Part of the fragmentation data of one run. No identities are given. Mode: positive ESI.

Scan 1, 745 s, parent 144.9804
121.964 = 100%; 122.969 = 4%; 123.964 = 5%; 131.960 = 25%; 144.981 = 30%

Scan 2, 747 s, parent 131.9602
121.966 = 100%; 127.952 = 4%

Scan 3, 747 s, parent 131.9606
103.954 = 8%; 115.964 = 12%; 120.027 = 21%; 121.964 = 100%; 122.967 = 10%

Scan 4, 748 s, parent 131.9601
94.897 = 8%; 116.968 = 6%; 118.016 = 8%; 120.022 = 9%; 121.966 = 100%; 123.961 = 8%
131.959 = 17%

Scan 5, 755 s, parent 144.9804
121.964 = 100%; 131.960 = 19%; 144.980 = 30%

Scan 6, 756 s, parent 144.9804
121.964 = 100%; 123.965 = 5%; 131.960 = 22%; 144.981 = 38%

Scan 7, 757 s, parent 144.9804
121.964 = 100%; 123.962 = 5%; 131.960 = 15%; 144.980 = 28%

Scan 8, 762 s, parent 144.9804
121.964 = 100%; 123.963 = 7%; 131.959 = 15%; 144.980 = 28%

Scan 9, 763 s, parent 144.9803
121.964 = 100%; 123.964 = 12%; 131.960 = 22%; 144.981 = 28%

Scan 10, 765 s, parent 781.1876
270.978 = 4%; 284.034 = 3%; 285.022 = 3%; 299.059 = 6%; 355.066 = 8%; 356.072 = 2%
357.062 = 4%; 359.022 = 3%; 373.106 = 2%; 446.115 = 2%; 693.985 = 4%; 777.526 = 2%
779.511 = 3%; 781.188 = 100%

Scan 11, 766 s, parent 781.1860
209.084 = 3%; 223.061 = 5%; 281.047 = 3%; 283.046 = 3%; 299.066 = 4%; 355.069 = 4%
356.077 = 3%; 371.101 = 6%; 372.097 = 6%; 373.098 = 9%; 429.092 = 3%; 446.120 = 7%
447.107 = 3%; 781.189 = 100%

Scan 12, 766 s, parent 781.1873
239.094 = 4%; 262.716 = 6%; 282.044 = 5%; 299.057 = 6%; 316.221 = 6%; 360.032 = 6%
370.791 = 5%; 371.106 = 5%; 372.103 = 14%; 412.795 = 6%; 504.098 = 6%; 693.979 = 6%
779.506 = 8%; 781.186 = 100%

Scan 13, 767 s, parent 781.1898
149.047 = 17%; 170.050 = 10%; 182.967 = 11%; 190.901 = 9%; 249.006 = 13%; 357.799 = 12%
361.026 = 19%; 373.111 = 12%; 568.723 = 12%; 622.687 = 10%; 690.856 = 10%; 777.493 = 9%
779.474 = 28%; 781.186 = 100%

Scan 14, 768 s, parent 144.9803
121.964 = 100%; 123.963 = 5%; 131.959 = 18%; 144.981 = 35%

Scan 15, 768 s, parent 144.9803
121.964 = 100%; 123.964 = 5%; 131.960 = 20%; 144.980 = 50%

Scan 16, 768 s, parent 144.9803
121.964 = 100%; 123.963 = 5%; 131.960 = 18%; 144.980 = 48%

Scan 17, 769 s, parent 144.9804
121.965 = 100%; 123.963 = 7%; 131.960 = 19%; 144.980 = 50%

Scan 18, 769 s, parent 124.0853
84.041 = 1%; 124.085 = 100%

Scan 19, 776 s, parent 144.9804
121.964 = 100%; 122.966 = 4%; 123.964 = 6%; 131.960 = 22%; 144.980 = 41%

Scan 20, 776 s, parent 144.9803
121.964 = 100%; 123.962 = 4%; 131.961 = 14%; 144.980 = 30%

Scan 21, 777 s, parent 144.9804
121.965 = 100%; 123.961 = 6%; 131.960 = 16%; 144.980 = 48%

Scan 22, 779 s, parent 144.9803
121.964 = 100%; 123.963 = 6%; 131.960 = 18%; 144.980 = 35%

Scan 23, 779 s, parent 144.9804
121.965 = 100%; 123.963 = 6%; 131.960 = 23%; 144.980 = 37%

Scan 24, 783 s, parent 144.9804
121.964 = 100%; 123.962 = 5%; 131.961 = 23%; 144.980 = 31%

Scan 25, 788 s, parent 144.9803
121.964 = 100%; 123.962 = 14%; 131.959 = 12%; 144.980 = 30%

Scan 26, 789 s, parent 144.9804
121.964 = 100%; 123.963 = 9%; 131.960 = 20%; 144.980 = 31%

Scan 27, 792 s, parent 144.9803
121.964 = 100%; 123.964 = 9%; 131.960 = 22%; 144.980 = 31%

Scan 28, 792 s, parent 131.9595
121.964 = 100%; 131.961 = 21%

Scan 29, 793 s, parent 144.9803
121.965 = 100%; 123.963 = 9%; 131.959 = 16%; 133.959 = 4%; 144.980 = 36%

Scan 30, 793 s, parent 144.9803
121.964 = 100%; 123.960 = 6%; 131.959 = 18%; 144.979 = 35%

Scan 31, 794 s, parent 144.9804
121.964 = 100%; 123.962 = 7%; 131.960 = 15%; 144.980 = 35%

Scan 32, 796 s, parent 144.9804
121.964 = 100%; 123.963 = 9%; 131.960 = 18%; 144.980 = 47%

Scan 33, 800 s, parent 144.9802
121.964 = 100%; 123.963 = 10%; 131.960 = 16%; 144.980 = 34%

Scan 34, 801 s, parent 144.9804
121.964 = 100%; 123.962 = 5%; 131.960 = 15%; 144.981 = 31%

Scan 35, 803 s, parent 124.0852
83.042 = 1%; 83.057 = 1%; 95.086 = 1%; 124.086 = 100%

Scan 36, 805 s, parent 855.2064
225.042 = 13%; 285.016 = 13%; 299.057 = 22%; 355.075 = 17%; 356.074 = 11%; 357.069 = 11%
359.034 = 13%; 360.024 = 13%; 371.103 = 29%; 373.095 = 16%; 431.091 = 10%; 445.114 = 12%
446.126 = 10%; 855.199 = 100%

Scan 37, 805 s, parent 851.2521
223.064 = 24%; 225.040 = 35%; 266.997 = 39%; 285.010 = 42%; 299.059 = 100%; 300.064 = 39%
341.017 = 39%; 355.067 = 77%; 371.103 = 85%; 372.106 = 58%; 429.094 = 26%; 445.124 = 35%
503.112 = 40%; 808.007 = 57%

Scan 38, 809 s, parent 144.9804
121.964 = 100%; 123.962 = 10%; 131.959 = 24%; 144.981 = 38%

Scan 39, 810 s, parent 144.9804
121.964 = 100%; 123.963 = 6%; 131.960 = 19%; 144.980 = 28%

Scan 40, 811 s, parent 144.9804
121.964 = 100%; 123.961 = 8%; 131.960 = 23%; 144.981 = 41%

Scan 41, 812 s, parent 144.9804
121.964 = 100%; 123.964 = 9%; 131.960 = 21%; 144.981 = 40%

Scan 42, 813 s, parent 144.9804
121.964 = 100%; 123.961 = 6%; 131.959 = 20%; 144.980 = 39%

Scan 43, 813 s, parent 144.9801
121.964 = 100%; 123.963 = 8%; 131.959 = 24%; 144.980 = 39%

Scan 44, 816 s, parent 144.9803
121.964 = 100%; 123.964 = 7%; 131.961 = 21%; 144.980 = 31%

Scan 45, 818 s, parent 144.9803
121.965 = 100%; 123.961 = 5%; 131.960 = 15%; 144.981 = 27%

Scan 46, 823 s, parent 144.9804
121.965 = 100%; 131.960 = 22%; 144.980 = 37%

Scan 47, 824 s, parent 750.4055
117.066 = 6%; 140.031 = 6%; 147.117 = 8%; 219.094 = 8%; 333.066 = 7%; 471.148 = 10%
631.432 = 6%; 693.351 = 13%; 694.352 = 11%; 709.380 = 100%; 710.317 = 7%; 710.380 = 35%
711.384 = 48%; 712.382 = 34%

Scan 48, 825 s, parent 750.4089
177.035 = 5%; 209.154 = 6%; 219.090 = 7%; 409.171 = 5%; 487.175 = 6%; 693.344 = 21%
694.349 = 10%; 695.352 = 7%; 696.357 = 8%; 709.377 = 100%; 710.387 = 24%; 711.379 = 56%
712.371 = 16%; 712.414 = 12%

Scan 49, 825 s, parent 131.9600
83.048 = 7%; 106.011 = 12%; 109.017 = 14%; 111.019 = 13%; 121.964 = 100%; 122.970 = 5%
131.964 = 29%

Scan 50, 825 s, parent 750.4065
219.093 = 11%; 331.143 = 5%; 369.189 = 6%; 388.203 = 9%; 487.185 = 8%; 521.215 = 7%
693.351 = 20%; 694.353 = 9%; 695.353 = 6%; 709.317 = 11%; 709.380 = 100%; 709.465 = 7%
710.379 = 58%; 711.381 = 51%

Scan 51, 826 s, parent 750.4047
219.092 = 8%; 239.082 = 10%; 305.223 = 9%; 331.153 = 12%; 471.155 = 13%; 693.351 = 20%
693.432 = 13%; 694.340 = 17%; 697.372 = 8%; 709.376 = 100%; 710.382 = 53%; 711.383 = 67%
711.477 = 7%; 712.376 = 20%

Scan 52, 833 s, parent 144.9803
121.964 = 100%; 131.960 = 20%; 144.980 = 35%

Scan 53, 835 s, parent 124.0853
115.960 = 1%; 124.085 = 100%

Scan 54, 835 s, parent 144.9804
121.964 = 100%; 123.964 = 5%; 131.960 = 20%; 144.980 = 26%

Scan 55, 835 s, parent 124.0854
83.058 = 1%; 84.080 = 1%; 116.970 = 1%; 121.006 = 1%; 124.085 = 100%

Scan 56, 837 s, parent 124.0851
82.936 = 1%; 84.033 = 1%; 115.966 = 1%; 124.085 = 100%

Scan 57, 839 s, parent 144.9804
121.964 = 100%; 123.963 = 5%; 131.959 = 20%; 144.981 = 30%

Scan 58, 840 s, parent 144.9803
121.965 = 100%; 123.963 = 6%; 131.959 = 14%; 144.980 = 30%

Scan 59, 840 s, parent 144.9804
121.964 = 100%; 123.962 = 5%; 131.960 = 18%; 144.981 = 31%

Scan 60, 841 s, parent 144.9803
121.965 = 100%; 123.963 = 4%; 131.961 = 16%; 144.980 = 39%

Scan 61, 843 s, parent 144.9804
121.964 = 100%; 123.962 = 6%; 131.960 = 20%; 144.981 = 39%

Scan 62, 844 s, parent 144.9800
121.964 = 100%; 123.963 = 9%; 131.960 = 17%; 144.980 = 28%

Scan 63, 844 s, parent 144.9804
121.964 = 100%; 123.964 = 5%; 131.960 = 23%; 144.980 = 47%

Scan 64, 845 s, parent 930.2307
167.058 = 10%; 226.052 = 10%; 281.050 = 9%; 285.006 = 21%; 288.056 = 9%; 299.062 = 16%
325.860 = 9%; 356.074 = 10%; 357.068 = 38%; 359.032 = 16%; 360.033 = 10%; 361.030 = 20%
373.101 = 23%; 930.226 = 100%

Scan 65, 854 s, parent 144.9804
121.965 = 100%; 123.961 = 5%; 131.961 = 15%; 144.980 = 37%

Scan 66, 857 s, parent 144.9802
121.964 = 100%; 123.963 = 9%; 131.960 = 23%; 144.980 = 38%

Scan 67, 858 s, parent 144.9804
121.964 = 100%; 123.963 = 5%; 131.959 = 17%; 144.980 = 26%

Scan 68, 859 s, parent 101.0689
98.009 = 13%; 101.069 = 100%

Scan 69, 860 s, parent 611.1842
167.053 = 17%; 221.085 = 37%; 239.095 = 74%; 267.003 = 28%; 284.996 = 18%; 299.061 = 49%
344.976 = 32%; 355.065 = 100%; 356.073 = 21%; 357.051 = 16%; 402.974 = 21%; 415.040 = 20%
444.191 = 20%; 611.179 = 41%

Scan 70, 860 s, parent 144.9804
121.965 = 100%; 123.962 = 6%; 131.960 = 22%; 144.981 = 42%

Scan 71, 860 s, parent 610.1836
222.083 = 22%; 239.095 = 50%; 267.002 = 17%; 281.051 = 21%; 285.006 = 29%; 299.056 = 45%
328.095 = 14%; 355.070 = 93%; 356.076 = 53%; 357.060 = 14%; 373.095 = 14%; 419.003 = 14%
559.522 = 26%; 610.180 = 100%

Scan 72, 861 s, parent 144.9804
121.965 = 100%; 123.961 = 6%; 131.959 = 17%; 144.980 = 31%

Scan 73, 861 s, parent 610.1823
149.045 = 31%; 221.084 = 15%; 239.093 = 26%; 240.090 = 13%; 281.052 = 17%; 285.008 = 19%
299.060 = 39%; 300.060 = 19%; 355.068 = 100%; 356.067 = 26%; 357.062 = 14%; 418.992 = 12%
577.126 = 14%; 610.186 = 60%

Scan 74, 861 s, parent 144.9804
121.964 = 100%; 123.963 = 6%; 131.960 = 19%; 144.981 = 32%

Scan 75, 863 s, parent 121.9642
105.953 = 1%; 121.965 = 100%

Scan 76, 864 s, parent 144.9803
121.964 = 100%; 131.960 = 16%; 144.981 = 37%

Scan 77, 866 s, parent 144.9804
121.965 = 100%; 123.962 = 7%; 131.960 = 21%; 144.980 = 39%

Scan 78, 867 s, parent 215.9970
87.975 = 55%; 88.975 = 6%; 90.974 = 8%; 152.964 = 9%; 173.987 = 100%; 174.091 = 12%
174.987 = 9%; 175.099 = 6%; 175.987 = 11%; 179.067 = 8%; 195.989 = 8%; 198.220 = 7%
200.113 = 7%; 211.127 = 8%

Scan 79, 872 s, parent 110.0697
78.997 = 12%; 88.005 = 17%; 97.021 = 15%; 106.010 = 13%; 110.071 = 100%

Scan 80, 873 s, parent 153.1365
81.071 = 5%; 83.057 = 6%; 107.049 = 6%; 109.098 = 5%; 111.089 = 7%; 125.106 = 8%
135.072 = 5%; 153.137 = 100%

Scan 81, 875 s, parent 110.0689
97.009 = 7%; 105.989 = 8%; 106.013 = 12%; 110.069 = 100%

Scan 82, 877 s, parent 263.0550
121.963 = 25%; 123.965 = 7%; 131.962 = 8%; 138.991 = 6%; 139.975 = 6%; 144.091 = 6%
144.979 = 38%; 161.086 = 6%; 181.002 = 100%; 190.997 = 23%; 193.001 = 6%; 204.018 = 36%
205.018 = 6%; 206.019 = 12%

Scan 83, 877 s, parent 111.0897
82.932 = 7%; 88.001 = 6%; 97.008 = 27%; 98.008 = 26%; 100.009 = 7%; 106.014 = 24%
107.011 = 14%; 111.090 = 100%

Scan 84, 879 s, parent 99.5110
78.997 = 19%; 79.996 = 5%; 83.999 = 6%; 88.003 = 60%; 89.000 = 29%; 91.989 = 9%
96.987 = 6%; 97.008 = 100%; 98.005 = 48%

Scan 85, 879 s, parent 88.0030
77.499 = 22%; 83.997 = 34%; 86.268 = 29%; 88.003 = 100%

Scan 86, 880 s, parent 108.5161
80.927 = 8%; 85.007 = 8%; 85.052 = 10%; 86.003 = 6%; 87.008 = 7%; 87.046 = 5%
88.004 = 26%; 89.004 = 12%; 95.949 = 8%; 96.011 = 7%; 98.012 = 100%; 98.942 = 6%
98.954 = 6%

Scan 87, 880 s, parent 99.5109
78.997 = 17%; 84.994 = 5%; 88.003 = 68%; 89.001 = 23%; 97.008 = 100%; 98.006 = 34%

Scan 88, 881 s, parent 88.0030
74.939 = 57%; 76.931 = 41%; 78.997 = 45%; 81.994 = 100%; 84.001 = 50%; 84.999 = 43%

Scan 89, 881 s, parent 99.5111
78.999 = 21%; 79.995 = 7%; 87.002 = 10%; 88.003 = 73%; 89.002 = 28%; 97.008 = 100%
98.007 = 46%

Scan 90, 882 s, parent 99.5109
74.937 = 13%; 77.998 = 12%; 82.995 = 7%; 84.991 = 8%; 87.002 = 96%; 88.003 = 78%
88.022 = 14%; 88.998 = 17%; 90.946 = 8%; 93.956 = 8%; 96.007 = 63%; 96.103 = 8%
97.009 = 100%; 98.006 = 21%

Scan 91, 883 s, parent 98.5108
77.998 = 6%; 87.002 = 100%; 88.002 = 9%; 96.008 = 54%; 97.008 = 35%

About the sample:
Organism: Citrus sinensis
Instrument: maXis 4G
Sample: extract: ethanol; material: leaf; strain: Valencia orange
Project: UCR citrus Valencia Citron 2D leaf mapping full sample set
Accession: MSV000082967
